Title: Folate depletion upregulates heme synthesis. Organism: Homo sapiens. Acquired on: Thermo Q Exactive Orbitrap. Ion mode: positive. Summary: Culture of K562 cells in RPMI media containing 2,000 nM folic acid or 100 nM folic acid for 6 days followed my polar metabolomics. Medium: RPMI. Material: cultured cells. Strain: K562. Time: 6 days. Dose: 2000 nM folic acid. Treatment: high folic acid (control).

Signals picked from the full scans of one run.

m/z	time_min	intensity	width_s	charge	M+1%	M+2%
623.944	11.39	1.5e5	13	-	-	-
281.099	11.39	1.1e5	46	-	-	-
996.706	11.39	1.1e5	26	-	-	-
623.444	11.43	9.6e5	31	-	-	-
157.025	11.43	5.6e5	11	-	-	-
712.935	11.43	2.4e5	28	-	-	-
121.003	11.43	1.6e5	11	-	-	-
410.094	11.43	1.4e5	13	-	-	-
139.014	11.43	1.1e5	9	-	-	-
484.277	11.46	6.8e5	20	1	26	-
292.066	11.46	1.3e5	22	-	-	-
374.156	11.46	1.2e5	13	-	-	-
830.423	11.46	1.2e5	24	-	-	-
271.056	11.46	1.2e5	15	-	-	-
623.569	11.50	5.3e5	41	-	-	-
263.087	11.50	2.4e5	26	-	-	-
713.078	11.50	1.6e5	9	-	-	-
181.009	11.50	1.5e5	24	-	-	-
262.139	11.50	1.4e5	11	-	-	-
314.049	11.50	1.4e5	20	-	-	-
290.146	11.54	9.0e5	13	1	11	-
623.695	11.54	4.0e5	28	-	-	-
323.069	11.54	2.6e5	15	2	33	-
645.132	11.54	1.7e5	15	-	-	-
278.098	11.54	1.6e5	17	-	-	-
360.140	11.54	1.3e5	15	-	-	-
325.088	11.54	1.3e5	22	-	-	-
139.087	11.57	6.8e5	31	1	9	-
290.098	11.57	3.0e5	26	-	-	-
175.144	11.57	2.1e5	17	-	-	-
362.063	11.61	5.5e5	13	1	17	-
322.070	11.61	1.0e5	11	-	-	-
351.067	11.65	9.5e5	15	1	12	-
467.998	11.65	1.8e5	20	-	-	-
330.073	11.65	1.3e5	28	-	-	-
72.081	11.65	1.1e5	35	-	-	-
329.060	11.65	1.1e5	15	-	-	-
234.077	11.68	3.5e5	17	-	-	-
206.055	11.68	1.3e5	46	-	-	-
238.038	11.72	9.0e5	13	-	-	-
146.165	11.72	6.1e5	20	-	-	-
129.139	11.72	1.3e5	17	-	-	-
203.151	11.76	8.2e5	17	1	10	-
277.199	11.76	5.4e5	526	-	-	-
190.108	11.76	4.3e5	200	-	-	-
168.990	11.76	3.6e5	13	-	-	-
326.057	11.76	3.2e5	13	2	29	-
494.108	11.76	2.8e5	13	1	19	-
454.097	11.76	2.1e5	13	-	-	-
657.124	11.76	1.9e5	15	-	-	-
150.979	11.76	1.8e5	13	-	-	-
828.758	11.76	1.4e5	7	-	-	-
184.065	11.76	1.4e5	15	-	-	-
237.196	11.76	1.4e5	456	-	-	-
355.098	11.76	1.3e5	31	-	-	-
673.090	11.76	1.3e5	11	-	-	-
184.082	11.76	1.2e5	26	-	-	-
399.145	11.76	1.1e5	31	-	-	-
277.103	11.79	1.4e6	13	1	9	-
188.176	11.79	5.8e5	46	-	-	-
651.107	11.79	5.8e5	13	1	26	-
484.117	11.79	5.7e5	13	1	16	-
259.093	11.79	5.0e5	13	1	12	-
231.044	11.79	3.9e5	13	-	-	-
275.567	11.79	1.8e5	13	-	-	-
355.074	11.79	1.2e5	15	-	-	-
344.182	11.79	1.2e5	11	-	-	-
86.060	11.79	1.1e5	103	-	-	-
143.082	11.79	1.1e5	33	-	-	-
185.038	11.79	1.0e5	11	-	-	-
385.134	11.79	1.0e5	11	-	-	-
285.072	11.83	5.5e5	15	1	12	-
162.076	11.83	5.4e5	63	-	-	-
590.090	11.83	2.2e5	13	-	-	-
158.165	11.83	1.9e5	37	-	-	-
298.570	11.83	1.3e5	13	-	-	-
340.028	11.83	1.3e5	35	-	-	-
184.066	11.83	1.2e5	22	-	-	-
180.087	11.86	5.4e5	61	-	-	-
219.098	11.86	1.8e5	28	-	-	-
420.332	11.86	1.1e5	115	-	-	-
163.133	11.86	1.1e5	513	-	-	-
135.102	11.86	1.0e5	105	-	-	-
331.077	11.90	1.5e6	13	1	11	-
245.077	11.90	1.5e6	15	1	10	-
279.082	11.90	3.4e5	22	-	-	-
211.003	11.90	2.4e5	13	-	-	-
169.976	11.90	1.5e5	13	-	-	-
388.110	11.90	1.5e5	11	-	-	-
277.032	11.90	1.3e5	15	-	-	-
227.055	11.90	1.3e5	85	-	-	-
171.040	11.90	1.2e5	11	-	-	-
239.139	11.94	9.4e5	371	1	14	-
249.072	11.94	8.2e5	13	1	8	-
259.021	11.94	5.5e5	15	-	-	-
523.973	11.94	2.3e5	17	-	-	-
321.093	11.94	2.0e5	13	-	-	-
97.027	11.94	1.1e5	13	-	-	-
522.924	11.97	8.1e5	13	1	11	-
563.950	11.97	6.9e5	15	1	14	-
519.110	11.97	6.7e5	15	1	23	-
499.003	11.97	3.7e5	15	-	-	-
547.973	11.97	3.2e5	17	1	24	16
172.134	11.97	3.1e5	517	-	-	-
540.934	11.97	2.7e5	13	-	-	-
320.062	11.97	2.6e5	22	-	-	-
547.142	11.97	2.1e5	13	-	-	-
97.029	11.97	2.0e5	15	-	-	-
338.342	11.97	1.7e5	355	1	26	-
544.906	11.97	1.6e5	15	-	-	-
383.130	11.97	1.6e5	11	-	-	-
524.957	11.97	1.5e5	15	-	-	-
234.185	11.97	1.2e5	325	-	-	-
144.066	11.97	1.1e5	92	-	-	-
214.180	11.97	1.1e5	323	-	-	-
968.944	11.97	1.0e5	9	-	-	-
344.061	12.01	1.1e6	13	1	13	-
269.029	12.01	6.5e5	22	1	11	-
444.032	12.01	5.4e5	28	-	-	-
228.196	12.01	3.9e5	399	-	-	-
172.024	12.01	2.4e5	44	-	-	-
312.035	12.01	2.1e5	13	-	-	-
225.016	12.01	2.0e5	17	-	-	-
389.119	12.01	1.8e5	20	-	-	-
375.224	12.01	1.4e5	13	-	-	-
405.010	12.01	1.3e5	15	-	-	-
184.066	12.01	1.3e5	31	-	-	-
421.109	12.01	1.2e5	17	-	-	-
225.040	12.01	1.2e5	55	-	-	-
328.088	12.01	1.0e5	13	-	-	-
279.159	12.01	1.0e5	474	-	-	-
188.116	12.05	3.5e5	13	-	-	-
338.065	12.05	3.1e5	13	-	-	-
310.009	12.05	3.0e5	15	-	-	-
243.027	12.05	3.0e5	17	-	-	-
824.973	12.05	2.9e5	15	-	-	-
862.918	12.05	1.7e5	13	-	-	-
846.951	12.05	1.5e5	15	-	-	-
380.084	12.05	1.5e5	15	-	-	-
304.066	12.05	1.3e5	20	-	-	-
419.977	12.05	1.3e5	22	-	-	-
100.039	12.05	9.9e4	470	-	-	-
194.085	12.08	4.3e5	205	-	-	-
127.039	12.08	2.9e5	20	-	-	-
292.982	12.08	2.7e5	13	-	-	-
176.995	12.08	1.6e5	13	-	-	-
441.099	12.08	1.1e5	13	-	-	-
308.044	12.08	1.0e5	17	-	-	-
210.061	12.12	3.7e5	15	-	-	-
681.000	12.12	1.7e5	13	-	-	-
207.006	12.12	1.5e5	17	-	-	-
264.071	12.12	1.5e5	15	-	-	-
304.982	12.12	1.1e5	15	-	-	-
362.985	12.16	1.2e6	17	1	6	-
345.045	12.16	8.7e5	15	1	14	-
362.072	12.16	7.8e5	17	1	14	-
339.264	12.16	4.7e5	214	-	-	-
238.092	12.16	2.0e5	11	-	-	-
313.019	12.16	1.9e5	15	-	-	-
702.982	12.16	1.8e5	13	-	-	-
139.123	12.16	1.4e5	15	-	-	-
378.950	12.16	1.4e5	24	-	-	-
193.035	12.16	1.0e5	15	-	-	-
400.970	12.16	1.0e5	17	-	-	-
284.197	12.19	3.1e5	57	-	-	-
367.027	12.19	2.2e5	13	-	-	-
256.030	12.19	2.2e5	13	-	-	-
384.967	12.19	1.5e5	39	-	-	-
448.109	12.19	1.4e5	15	-	-	-
272.008	12.19	1.2e5	13	-	-	-
383.002	12.19	1.0e5	13	-	-	-
301.067	12.23	1.1e6	15	1	14	-
266.967	12.23	6.0e5	42	-	-	-
211.108	12.23	1.2e5	50	-	-	-
199.108	12.26	1.2e6	26	1	11	4
505.961	12.26	5.5e5	15	1	30	-
243.061	12.26	4.1e5	15	-	-	-
230.990	12.26	1.1e5	17	-	-	-
353.003	12.30	5.1e5	20	-	-	-
273.072	12.30	4.8e5	13	1	11	-
521.940	12.30	4.2e5	15	1	11	-
464.082	12.30	3.7e5	13	1	16	-
371.014	12.30	2.1e5	17	-	-	-
200.165	12.30	1.8e5	465	-	-	-
505.976	12.30	1.7e5	15	-	-	-
543.922	12.30	1.5e5	20	-	-	-
112.051	12.30	1.3e5	24	-	-	-
356.076	12.34	5.0e5	13	1	12	-
364.203	12.34	2.9e5	15	2	35	-
606.086	12.34	2.1e5	15	-	-	-
287.087	12.34	1.4e5	15	-	-	-
298.187	12.34	1.1e5	20	-	-	-
233.655	12.34	1.1e5	26	-	-	-
507.963	12.34	1.0e5	15	-	-	-
226.180	12.37	1.8e5	467	-	-	-
306.093	12.41	3.4e5	13	-	-	-
328.075	12.41	2.2e5	15	-	-	-
360.093	12.48	3.6e5	17	1	16	-
340.268	12.48	1.2e5	83	-	-	-
383.014	12.48	1.1e5	17	-	-	-
